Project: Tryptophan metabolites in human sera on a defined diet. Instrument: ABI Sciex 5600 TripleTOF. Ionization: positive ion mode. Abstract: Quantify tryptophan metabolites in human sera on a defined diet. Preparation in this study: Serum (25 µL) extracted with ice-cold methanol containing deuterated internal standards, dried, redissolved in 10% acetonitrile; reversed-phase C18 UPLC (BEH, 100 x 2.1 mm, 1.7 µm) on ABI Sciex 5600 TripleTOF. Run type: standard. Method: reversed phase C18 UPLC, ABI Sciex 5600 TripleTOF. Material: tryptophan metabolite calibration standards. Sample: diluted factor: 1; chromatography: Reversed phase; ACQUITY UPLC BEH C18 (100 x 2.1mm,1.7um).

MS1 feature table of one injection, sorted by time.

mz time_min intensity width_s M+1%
209.965 10.66 9.0e1 30 -
207.124 10.66 8.9e1 46 -
349.225 10.66 8.7e1 18 -
116.976 10.66 7.4e1 18 -
161.113 10.66 7.1e1 32 -
202.130 10.66 7.1e1 18 -
76.940 10.66 6.8e1 25 -
98.068 10.66 6.8e1 41 -
237.967 10.66 6.7e1 21 -
258.127 10.66 6.6e1 34 -
166.106 10.66 6.0e1 21 -
126.067 10.70 1.1e2 136 -
170.137 10.70 7.6e1 28 -
105.082 10.73 5.2e1 16 -
181.104 10.81 1.5e2 28 -
200.096 10.81 1.2e2 23 -
133.114 10.81 1.0e2 23 -
129.966 10.81 7.9e1 23 -
143.121 10.81 7.8e1 64 -
215.115 10.81 7.6e1 32 -
158.134 10.81 7.6e1 21 -
150.043 10.81 6.9e1 16 -
102.137 10.81 5.2e1 76 -
152.087 10.85 7.9e1 25 -
243.083 10.85 7.1e1 9 -
170.114 10.85 6.6e1 28 -
351.353 10.85 5.9e1 16 -
128.087 10.85 5.7e1 16 -
225.985 10.89 2.1e2 23 -
155.099 10.89 2.0e2 18 -
125.977 10.89 1.8e2 57 -
181.142 10.89 1.5e2 16 -
144.116 10.89 1.5e2 14 -
186.006 10.89 1.5e2 21 -
165.108 10.89 1.1e2 21 -
275.920 10.89 9.0e1 18 -
182.103 10.89 8.5e1 18 -
120.093 10.89 7.9e1 14 -
155.123 10.89 6.8e1 60 -
81.058 10.89 6.5e1 9 -
143.097 10.89 6.0e1 23 -
172.150 10.89 4.9e1 12 -
262.889 10.93 1.6e2 62 -
127.976 10.93 1.5e2 9 -
157.101 10.93 1.5e2 46 -
246.891 10.93 1.1e2 30 -
266.204 10.93 9.1e1 28 -
115.101 10.93 8.7e1 14 -
119.097 10.93 8.2e1 25 -
132.976 10.93 7.9e1 25 -
239.191 10.93 6.5e1 21 -
154.103 10.93 5.1e1 16 -
88.083 10.93 4.8e1 28 -
285.168 10.93 4.6e1 12 -
193.940 10.96 1.1e2 25 -
207.160 10.96 1.1e2 18 -
209.175 10.96 6.5e1 14 -
159.128 10.96 6.5e1 16 -
177.148 10.96 5.9e1 39 -
143.048 10.96 5.0e1 41 -
195.130 11.00 2.3e2 14 -
373.267 11.00 2.2e2 9 -
213.139 11.00 1.7e2 14 -
341.137 11.00 1.7e2 14 -
277.175 11.00 1.5e2 23 -
221.141 11.00 1.2e2 92 -
327.119 11.00 1.1e2 23 -
212.906 11.00 1.0e2 18 -
301.180 11.00 9.6e1 28 -
251.193 11.00 8.6e1 18 -
217.030 11.00 8.3e1 18 -
240.120 11.00 7.7e1 21 -
307.189 11.00 7.4e1 18 -
249.176 11.00 7.2e1 14 -
229.243 11.00 6.4e1 18 -
207.972 11.00 6.0e1 23 -
138.068 11.00 4.6e1 16 -
132.017 11.04 1.1e2 32 -
131.998 11.04 7.8e1 18 -
116.080 11.04 4.9e1 30 -
313.183 11.08 2.1e2 21 -
251.215 11.08 8.0e1 16 -
228.225 11.08 6.4e1 25 -
269.171 11.08 5.5e1 14 -
83.946 11.16 1.1e2 62 -
268.132 11.16 7.4e1 16 -
82.020 11.16 5.8e1 69 -
167.091 11.19 1.5e2 30 -
295.187 11.19 1.5e2 23 -
257.167 11.19 1.4e2 11 -
160.977 11.19 1.2e2 30 -
144.010 11.19 1.1e2 14 -
142.100 11.19 6.2e1 28 -
70.996 11.23 2.1e2 64 -
84.952 11.23 9.8e1 46 -
57.938 11.23 8.2e1 64 -
110.970 11.27 2.2e2 60 -
85.948 11.27 2.1e2 44 -
118.976 11.27 1.8e2 18 -
209.106 11.27 1.7e2 18 -
